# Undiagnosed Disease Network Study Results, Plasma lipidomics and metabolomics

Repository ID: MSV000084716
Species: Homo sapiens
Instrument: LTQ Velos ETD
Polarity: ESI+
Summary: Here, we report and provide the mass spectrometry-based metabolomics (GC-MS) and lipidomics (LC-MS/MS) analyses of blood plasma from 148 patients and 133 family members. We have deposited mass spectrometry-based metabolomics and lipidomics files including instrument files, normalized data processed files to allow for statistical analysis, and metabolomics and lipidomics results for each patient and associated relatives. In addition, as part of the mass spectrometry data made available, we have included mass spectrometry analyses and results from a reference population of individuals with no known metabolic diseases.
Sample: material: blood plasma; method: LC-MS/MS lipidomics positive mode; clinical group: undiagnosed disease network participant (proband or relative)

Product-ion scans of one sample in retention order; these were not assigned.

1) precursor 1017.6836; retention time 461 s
m/e;Relative intensity
958.7769;2
679.4483;8
625.5025;41
536.3883;6
522.3688;100
521.5942;4
520.3658;4
519.4188;3
510.3779;8
504.3790;12
496.3442;97
478.3187;19

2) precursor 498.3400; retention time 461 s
m/e;Relative intensity
498.3462;30
480.3349;12
315.2802;3
186.0777;30
185.0770;38
184.0733;100
105.1101;16
104.1068;45

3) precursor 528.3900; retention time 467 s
m/e;Relative intensity
528.3947;33
510.3826;10
377.7819;2
252.0569;2
184.0732;100
104.1068;42
90.0169;2

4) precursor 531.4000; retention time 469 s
m/e;Relative intensity
513.4300;100
512.4299;22
511.4344;3
186.0871;5
185.0990;8
184.0784;18

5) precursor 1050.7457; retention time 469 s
m/e;Relative intensity
529.3997;50
522.3557;49
511.3892;9
504.3452;9
258.1100;3
184.0734;100
124.9998;3
104.1069;56

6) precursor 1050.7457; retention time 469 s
m/e;Relative intensity
632.5125;28
631.7992;2
625.4231;31
543.4062;7
536.3362;7
529.3463;100
523.3211;2
522.3193;97
511.3926;14
504.3560;14

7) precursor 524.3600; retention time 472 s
m/e;Relative intensity
506.3306;100
505.3709;16
504.4169;3
186.0250;5
185.0243;8
184.0347;20

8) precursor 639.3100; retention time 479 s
m/e;Relative intensity
639.3110;16
583.2488;100
582.2462;22
527.1861;30
526.1834;15
525.1732;2
471.1229;2
395.0915;7
394.0893;8
393.0864;4
339.0283;2
338.0273;3
337.0232;3

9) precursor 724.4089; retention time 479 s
m/e;Relative intensity
637.3036;41
625.3207;4
581.2426;100
581.0466;4
525.1734;22
469.1033;5
393.0892;5
392.6833;4
274.1841;4
272.9921;4
244.7515;5
186.0784;4
150.1030;4
147.9698;3

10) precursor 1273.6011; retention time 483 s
m/e;Relative intensity
637.3054;27
581.2421;100
525.1812;25
509.1353;2
469.1078;4
413.0253;2
393.0856;8
337.0236;4

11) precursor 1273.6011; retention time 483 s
m/e;Relative intensity
637.2720;100
581.2002;41
525.1355;14
469.1293;2

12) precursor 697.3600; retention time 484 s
m/e;Relative intensity
688.8812;2
660.4774;6
659.4811;17
638.4219;48
637.4217;100
621.5497;3

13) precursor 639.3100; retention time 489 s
m/e;Relative intensity
639.3115;15
583.2491;100
582.2462;22
527.1863;29
526.1836;13
471.1211;2
470.1182;2
395.0916;7
394.0898;7
393.0863;4
339.0295;2
338.0265;4
337.0244;2

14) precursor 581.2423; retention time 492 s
m/e;Relative intensity
581.2427;100
525.1804;96
469.1179;22
393.0864;42
337.0240;28
295.1095;3
239.0470;6
184.0735;4
147.1170;5

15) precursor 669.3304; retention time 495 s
m/e;Relative intensity
669.3321;46
613.2695;96
557.2065;54
501.1441;4
383.1987;3
369.1825;100
353.1880;3
339.1722;3
313.1202;27
283.1096;12
245.0937;7
227.0468;3
189.0314;3
181.0262;17

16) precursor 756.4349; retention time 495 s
m/e;Relative intensity
669.3318;100
613.2693;96
557.2062;29
369.1824;49
313.1200;9
283.1096;4
245.0940;2
181.0260;4

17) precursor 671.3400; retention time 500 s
m/e;Relative intensity
671.3347;52
615.2755;100
614.2721;40
559.2131;44
558.2098;31
371.1888;41
370.1863;63
369.1827;40
315.1257;9
314.1235;18
313.1201;16
284.1129;7
283.1094;6
181.0263;16

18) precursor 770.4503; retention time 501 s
m/e;Relative intensity
752.7958;11
734.2729;6
712.4498;14
711.3916;17
710.4023;18
689.1465;14
688.3621;15
685.4474;7
684.7960;6
672.5381;11
669.3546;100
667.1948;15
610.3802;6
409.1495;6

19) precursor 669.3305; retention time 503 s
m/e;Relative intensity
669.3320;47
613.2693;99
557.2065;57
501.1435;4
383.1981;4
369.1824;100
339.1716;3
313.1201;30
283.1096;11
245.0937;7
227.0463;3
189.0310;3
181.0261;18

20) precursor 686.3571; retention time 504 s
m/e;Relative intensity
669.4179;100
668.5113;4
627.5540;4
605.3402;3
601.3932;2
532.4725;2
401.2632;4
386.3521;3

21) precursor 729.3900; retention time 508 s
m/e;Relative intensity
711.5017;22
697.3375;12
693.4516;5
671.3840;100
670.3615;33
669.4881;23
668.5681;7
648.2269;8
647.3544;50
645.3568;15
644.3644;48
635.1773;4
631.1818;5
476.4116;5

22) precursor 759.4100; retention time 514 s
m/e;Relative intensity
701.3557;14
401.2084;100
371.1994;4
301.1547;2
245.0936;19
241.0630;10
189.0307;3
184.0733;5

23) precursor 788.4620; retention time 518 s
m/e;Relative intensity
701.3574;9
401.2084;100
371.1975;3
301.1568;3
245.0935;20
241.0623;12
189.0312;5
184.0731;7

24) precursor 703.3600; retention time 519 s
m/e;Relative intensity
403.2146;93
402.2122;100
401.2083;65
302.1593;3
247.0989;14
246.0972;31
245.0938;52
243.0680;9
242.0656;22
241.0625;28
191.0361;5
190.0350;11
189.0312;25
101.0601;3

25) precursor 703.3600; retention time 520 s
m/e;Relative intensity
647.3426;6
646.3772;4
403.2093;51
402.2315;100
401.2457;67
372.2368;3
371.2227;2
246.0914;2
245.0874;4
241.0369;3
189.0236;4

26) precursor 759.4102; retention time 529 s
m/e;Relative intensity
751.7909;3
701.3572;12
677.4066;5
473.7860;4
401.2082;100
388.9283;4
332.0957;3
245.0927;15
241.0620;9
230.7839;4
185.0767;7
184.0733;78
149.8117;3

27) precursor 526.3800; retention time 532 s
m/e;Relative intensity
526.3857;6
508.3662;4
186.0777;28
185.0769;39
184.0732;100
104.1068;4

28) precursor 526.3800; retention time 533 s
m/e;Relative intensity
509.4031;5
508.3883;100
506.4667;3
186.0693;22
185.0546;28
184.0789;68

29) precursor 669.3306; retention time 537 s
m/e;Relative intensity
669.3317;38
613.2692;89
557.2064;52
501.1440;3
383.1985;3
369.1823;100
353.1877;3
339.1723;3
313.1201;32
283.1094;12
245.0937;8
227.0468;3
189.0311;4
181.0260;18

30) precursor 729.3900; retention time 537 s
m/e;Relative intensity
711.4443;9
687.3601;4
684.9618;6
671.4436;26
670.3663;100
669.6750;31
653.4982;6
647.5109;7
646.8262;5
644.4991;17
614.2982;18
613.4257;5
451.4556;5
209.0355;6

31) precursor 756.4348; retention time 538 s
m/e;Relative intensity
669.3318;61
613.2690;100
557.2064;44
369.1824;52
339.1738;2
313.1199;17
283.1096;6
245.0938;4
181.0258;5

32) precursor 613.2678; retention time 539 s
m/e;Relative intensity
613.2693;36
557.2065;78
501.1436;8
369.1825;31
327.1349;3
313.1201;100
297.1250;3
283.1096;13
257.0572;2
245.0938;8
227.0469;5
189.0312;4
181.0263;8

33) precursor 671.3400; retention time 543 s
m/e;Relative intensity
615.2752;100
614.2715;25
559.2123;48
558.2097;19
371.1886;41
370.1857;55
369.1825;30
315.1252;9
314.1235;14
313.1209;13
283.1093;5
245.0942;5
181.0261;14
128.9535;9

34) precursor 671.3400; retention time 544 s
m/e;Relative intensity
654.4791;5
653.3494;5
615.2598;100
614.2635;20
613.2307;7
611.2986;4
589.1978;4
586.2295;2
559.2709;9
558.2596;3
371.1629;5
370.1933;6

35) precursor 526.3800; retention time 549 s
m/e;Relative intensity
526.3776;28
508.3668;13
507.3650;3
343.3107;2
186.0778;23
185.0770;37
184.0733;100
105.1102;14
104.1068;42

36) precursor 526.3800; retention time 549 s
m/e;Relative intensity
508.3637;100
507.3880;38
506.3954;4
186.0598;6
185.0365;10
184.0404;25

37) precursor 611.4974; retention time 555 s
m/e;Relative intensity
602.5341;26
594.5003;29
593.4402;100
592.6487;24
579.3162;37
555.2462;47
553.3873;67
547.4427;30
526.3503;32
524.4380;53
506.4970;28
356.1344;60
355.0347;37
319.3058;26

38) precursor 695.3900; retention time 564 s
m/e;Relative intensity
695.3943;45
672.3074;2
637.3409;100
635.3809;3
634.6655;3
581.2775;14
498.5701;2
353.1880;5
184.0733;4
128.9536;8

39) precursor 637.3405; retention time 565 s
m/e;Relative intensity
637.3429;70
581.2885;70
581.2128;21
525.2279;18
525.1637;13
393.0860;8
353.1874;100
337.0240;4
297.1246;12
241.0625;8
239.0829;2
229.0989;3
165.0312;17

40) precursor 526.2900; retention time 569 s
m/e;Relative intensity
526.2880;74
483.2460;4
482.3774;2
465.2350;100
185.9903;2
185.0772;2
184.0732;8
167.9797;24
104.1068;3

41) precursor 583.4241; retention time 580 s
m/e;Relative intensity
565.5861;78
564.7731;33
551.4826;16
538.5933;20
527.2520;72
525.4670;100
523.3650;39
520.4760;17
501.1500;23
498.0608;28
495.3128;21
395.3959;15
235.1346;16
215.1671;79

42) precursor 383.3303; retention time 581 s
m/e;Relative intensity
366.3469;13
365.3379;100
340.1809;5
327.2272;14
325.1841;9
323.3982;11
303.3515;5
301.3395;7
281.1819;5
271.2852;9
253.1981;9
175.2103;5
171.1330;4
127.1045;4

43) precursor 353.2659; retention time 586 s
m/e;Relative intensity
336.1601;34
335.2671;100
333.3867;16
317.3561;34
307.2544;18
293.0905;21
279.1917;22
271.0742;17
268.9398;23
266.2277;48
233.2389;16
230.1532;17
165.1249;25
123.0931;19

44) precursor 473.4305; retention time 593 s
m/e;Relative intensity
417.1913;10
315.3206;8
314.2362;5
286.2318;25
244.0678;100
228.1307;26
226.1322;17
209.1063;20
198.1303;12
191.1502;12
173.0935;44
163.1519;16
149.0598;8
131.0754;10

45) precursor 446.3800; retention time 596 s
m/e;Relative intensity
438.2757;7
429.9343;100
428.4287;32
418.4985;6
410.1581;5
404.2551;5
388.3048;13
387.2237;7
386.4052;42
383.2461;5
365.1283;5
361.0319;18
330.3778;5
307.3189;6

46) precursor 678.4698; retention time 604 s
m/e;Relative intensity
661.5084;12
660.3355;4
646.3962;3
621.3809;3
620.3170;6
618.4305;3
617.2810;2
597.2308;3
596.2822;3
593.4457;5
184.0612;100

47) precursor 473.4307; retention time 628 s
m/e;Relative intensity
455.4311;16
417.2257;34
340.3787;15
315.3057;12
314.3872;20
286.2499;93
244.1534;100
228.1898;76
227.2654;25
226.1758;22
209.2528;20
198.1930;34
173.1518;38
163.1154;22

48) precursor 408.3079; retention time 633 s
m/e;Relative intensity
391.4128;32
390.3361;100
362.4425;22
350.3911;21
349.2816;22
348.1844;30
326.9011;72
324.0897;26
323.1048;59
321.2941;21
266.2150;30
250.2661;45
249.2731;19
221.2219;44

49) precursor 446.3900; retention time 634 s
m/e;Relative intensity
446.3894;50
437.3941;13
430.1835;100
429.4348;70
428.3857;76
414.3900;20
404.9445;19
389.1717;14
388.2546;18
386.9993;13
364.0554;12
362.0965;16
361.0505;38
330.1737;17

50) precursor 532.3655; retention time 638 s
m/e;Relative intensity
515.3787;100
514.5750;49
513.5142;29
496.4730;9
490.7567;9
487.7951;12
474.4700;14
473.5091;16
472.3257;12
446.8374;24
415.2600;6
404.4123;6
368.9043;7
346.2284;6

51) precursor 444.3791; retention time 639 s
m/e;Relative intensity
429.0561;31
427.3019;100
426.3605;62
400.0835;14
387.9431;14
387.0345;15
386.1430;44
384.9855;25
384.0159;39
363.1259;15
361.9063;12
359.1979;13
325.1973;13
311.3394;63

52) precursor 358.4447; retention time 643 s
m/e;Relative intensity
341.1088;29
340.3085;100
328.6684;8
297.2776;9
296.2682;19
276.9509;11
270.2538;9
269.1584;16
265.2052;8
252.2949;8
242.7506;11
199.2400;10
129.0524;10
126.0105;10

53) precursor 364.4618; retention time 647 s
m/e;Relative intensity
347.2878;48
346.3303;100
342.6845;17
317.3905;14
308.3406;16
307.2641;20
306.3327;16
304.1385;20
276.9894;25
252.2678;12
250.8766;11
235.1411;17
234.2270;11
203.0594;46

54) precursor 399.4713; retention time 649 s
m/e;Relative intensity
381.4142;10
376.4360;5
353.4134;4
311.3045;100
300.2539;3
299.1671;42
296.3278;4
255.1957;2
199.0778;6

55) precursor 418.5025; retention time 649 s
m/e;Relative intensity
377.4596;24
376.4558;100
98.9750;4

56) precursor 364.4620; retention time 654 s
m/e;Relative intensity
355.7375;16
347.2883;72
346.4225;100
323.2090;17
309.1439;11
308.3426;19
307.1385;16
302.3607;14
291.3013;17
279.2193;17
277.1404;15
253.2657;17
249.0260;11
247.2315;13

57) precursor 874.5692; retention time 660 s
m/e;Relative intensity
857.7784;60
856.6407;85
838.7062;22
817.5952;33
816.5527;68
815.6685;91
814.8676;65
793.4730;46
792.5361;88
790.1125;43
789.3282;100
601.4983;46
577.5045;46
575.2730;37

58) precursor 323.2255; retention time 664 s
m/e;Relative intensity
306.1836;17
305.2289;100
296.2788;7
295.2043;6
287.2567;10
265.2696;8
264.2801;12
263.2412;22
239.0470;6
236.2961;9
221.1471;11
192.1075;6
179.1757;8
123.1235;7

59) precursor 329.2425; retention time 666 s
m/e;Relative intensity
312.2829;32
311.2887;100
271.1161;21
269.1479;44
255.2223;34
252.9870;88
250.9759;35
246.9760;38
244.9870;32
242.2187;27
236.9342;35
228.1477;18
137.1447;20
128.9881;24

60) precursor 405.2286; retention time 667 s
m/e;Relative intensity
396.7964;11
387.3349;100
386.4714;12
349.1346;10
346.6882;13
345.0208;28
341.9823;10
335.2374;13
322.9862;25
321.0393;31
319.8046;39
317.1990;10
307.2748;14
293.2203;14

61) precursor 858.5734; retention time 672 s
m/e;Relative intensity
840.7659;58
826.7422;31
822.7211;32
815.1893;22
802.5219;25
800.6955;31
799.6108;41
798.5294;28
777.0772;54
774.1870;43
773.1796;100
746.7404;40
715.4408;22
364.1235;23

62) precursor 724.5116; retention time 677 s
m/e;Relative intensity
716.0132;4
707.4915;11
706.8289;6
693.1670;6
692.4910;100
667.5582;5
666.5793;9
665.6321;5
664.7546;9
643.2000;9
642.3721;6
640.0302;6
639.0137;25
601.5845;5

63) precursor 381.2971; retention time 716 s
m/e;Relative intensity
363.3316;100
349.4161;10
345.2971;40
325.3750;9
324.1857;7
323.0510;35
321.2466;11
307.1722;11
297.2330;10
295.9577;8
289.2910;8
247.3084;12
219.2094;8
111.0472;15

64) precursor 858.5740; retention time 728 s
m/e;Relative intensity
840.5980;26
827.3924;40
814.4568;28
800.6915;51
799.5994;44
798.4939;75
777.4694;76
776.3331;89
775.5985;25
773.7010;100
773.0927;41
769.9212;29
753.8806;23
559.4138;34

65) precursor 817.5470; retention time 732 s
m/e;Relative intensity
688.2241;21
632.2120;100
630.7435;2
576.2029;86
219.0840;9

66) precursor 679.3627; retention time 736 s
m/e;Relative intensity
670.4829;16
662.5217;35
661.3969;32
621.4401;100
619.4805;73
606.4279;17
605.3552;13
597.1393;48
594.9257;23
594.0878;38
560.9719;31
549.6027;15
413.2191;19
399.2538;14

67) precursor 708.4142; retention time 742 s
m/e;Relative intensity
626.4269;8
623.4043;5
621.3105;100
565.2475;8
549.3880;33
509.1867;20
438.7125;3
433.1539;6
335.1764;7
279.1140;4
277.2159;3
271.2082;4
184.0729;7
128.9540;8

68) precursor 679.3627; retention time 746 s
m/e;Relative intensity
662.4659;93
661.5300;71
660.6257;21
635.1672;17
623.4110;18
621.4932;100
620.4642;18
619.4565;96
618.6799;19
597.1596;69
596.2418;11
594.6295;37
593.8215;30
590.5304;11

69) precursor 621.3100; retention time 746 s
m/e;Relative intensity
621.3104;50
565.2502;4
509.1849;39
453.1225;20
433.1537;14
335.1768;14
279.1143;23
271.2054;24
243.1743;4
223.0518;17
215.1429;12
213.1637;5
184.0732;100
159.0806;4

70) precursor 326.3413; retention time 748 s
m/e;Relative intensity
309.2876;47
308.3790;100
290.2599;8
269.2232;10
266.2376;14
265.3189;8
251.0650;19
245.0638;21
241.0334;16
239.2128;56
224.2826;8
200.1006;7
156.0149;8
129.1116;8

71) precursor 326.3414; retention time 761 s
m/e;Relative intensity
309.2660;68
308.2715;100
290.7786;27
284.2751;11
283.2601;29
269.0982;26
267.1903;15
266.1137;24
265.2797;31
251.0495;14
245.0856;60
240.9846;15
239.1866;98
194.2491;15

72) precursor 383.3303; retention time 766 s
m/e;Relative intensity
366.2767;13
365.3031;100
323.1903;11
301.2236;8
297.8375;5
271.3136;7
253.2522;5
247.2934;17
219.1932;7
175.1586;6
173.1206;6
163.2105;10
159.1489;5
156.9858;15

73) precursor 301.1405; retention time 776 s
m/e;Relative intensity
301.1361;89
284.2429;68
283.1488;100
273.3299;29
259.0491;24
254.9834;16
245.1516;25
241.1624;41
219.1188;20
215.9669;19
173.2122;21
145.0629;21
133.1028;20
125.1268;21

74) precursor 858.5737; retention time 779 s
m/e;Relative intensity
844.4720;16
465.8285;21
459.2487;24
358.2029;16
344.3209;16
341.2470;16
331.2315;16
302.1866;16
190.9032;16
184.0733;100
181.1048;15
130.0214;17
128.9540;52
114.0192;16

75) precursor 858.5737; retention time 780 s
m/e;Relative intensity
840.6694;31
828.7781;82
817.5793;37
800.6558;41
799.6005;73
798.1384;37
785.4609;35
777.2780;100
774.2066;43
773.4265;92
716.2456;36
521.4026;33
518.3066;91
184.0800;42

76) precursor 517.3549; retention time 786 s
m/e;Relative intensity
500.2553;11
499.3891;100
485.4793;6
473.1898;10
459.0294;9
457.2535;10
447.3997;7
434.9980;17
433.0431;15
431.9841;8
419.4140;9
401.1824;7
387.4396;6
279.1287;9

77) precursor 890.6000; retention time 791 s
m/e;Relative intensity
878.7702;12
872.5085;15
854.2706;15
847.4753;14
846.6031;25
833.2877;14
832.5959;59
831.5402;18
830.5833;41
808.5880;90
807.8894;18
806.3858;35
805.2933;100
772.3443;16

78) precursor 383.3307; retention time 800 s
m/e;Relative intensity
366.2360;22
365.3087;100
325.0373;10
323.1521;13
301.2292;10
299.1812;8
296.3309;8
281.0678;8
271.2744;10
247.1819;18
219.1936;10
213.1364;8
157.1841;10
107.1142;8

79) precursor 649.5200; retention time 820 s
m/e;Relative intensity
186.0777;16
185.0769;32
184.0732;100

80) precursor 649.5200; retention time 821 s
m/e;Relative intensity
631.4832;12
186.0511;14
185.1065;35
183.9948;100

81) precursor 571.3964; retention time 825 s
m/e;Relative intensity
562.7584;53
554.3820;86
553.3564;100
539.4083;29
527.0656;29
513.3528;39
511.1895;55
489.0555;78
487.1227;46
486.1678;50
451.3130;40
429.2271;26
413.2120;28
272.2339;24

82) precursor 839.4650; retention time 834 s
m/e;Relative intensity
821.4749;3
720.5098;4
569.1528;4
286.8940;100

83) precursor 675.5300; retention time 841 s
m/e;Relative intensity
186.0779;14
185.0772;28
184.0735;100

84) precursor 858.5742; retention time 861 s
m/e;Relative intensity
841.6118;29
840.5305;77
814.4188;44
800.6478;59
799.4398;100
798.5084;97
776.4489;60
773.2167;47
734.8015;35
721.8073;24
713.4695;48
673.3989;25
599.6136;25
518.3387;37

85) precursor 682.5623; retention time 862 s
m/e;Relative intensity
673.7591;4
665.3771;3
624.4520;27
623.3746;2
597.3906;2
596.6579;3
520.5699;33
519.9417;3
504.5997;13
503.5129;5
502.4116;100
265.0859;4
264.1749;84
236.2296;4

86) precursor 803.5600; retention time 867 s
m/e;Relative intensity
786.3663;47
784.7242;3
730.5576;10
729.6919;4
562.3637;2
221.1882;20
220.1821;72
219.1972;100
204.1393;5
203.1562;7

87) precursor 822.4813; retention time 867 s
m/e;Relative intensity
804.4521;3
778.3677;3
766.4225;100
763.5482;8
762.6258;3
740.7066;2
737.3310;2
604.2928;58
548.3076;8
386.2069;5

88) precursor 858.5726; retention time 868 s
m/e;Relative intensity
840.7496;45
840.0121;27
822.5082;24
800.4701;56
799.7195;46
798.6329;39
776.7123;36
773.4013;48
722.7709;31
675.3237;18
673.6398;39
640.2635;100
604.0784;17
422.1885;21

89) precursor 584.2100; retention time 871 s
m/e;Relative intensity
313.0946;6
312.0986;3
311.0980;5
239.0759;54
238.0800;32
237.0794;100

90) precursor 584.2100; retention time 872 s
m/e;Relative intensity
535.0770;100
373.1194;5
371.0812;2
313.0732;3
239.0616;13
238.0486;8
237.0239;18

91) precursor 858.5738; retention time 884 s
m/e;Relative intensity
840.6946;47
822.5407;24
814.7877;20
813.6501;21
800.6192;61
799.5336;17
798.2817;62
777.1668;19
776.3479;28
774.3037;20
773.2866;100
755.4161;20
673.6028;25
516.5664;29
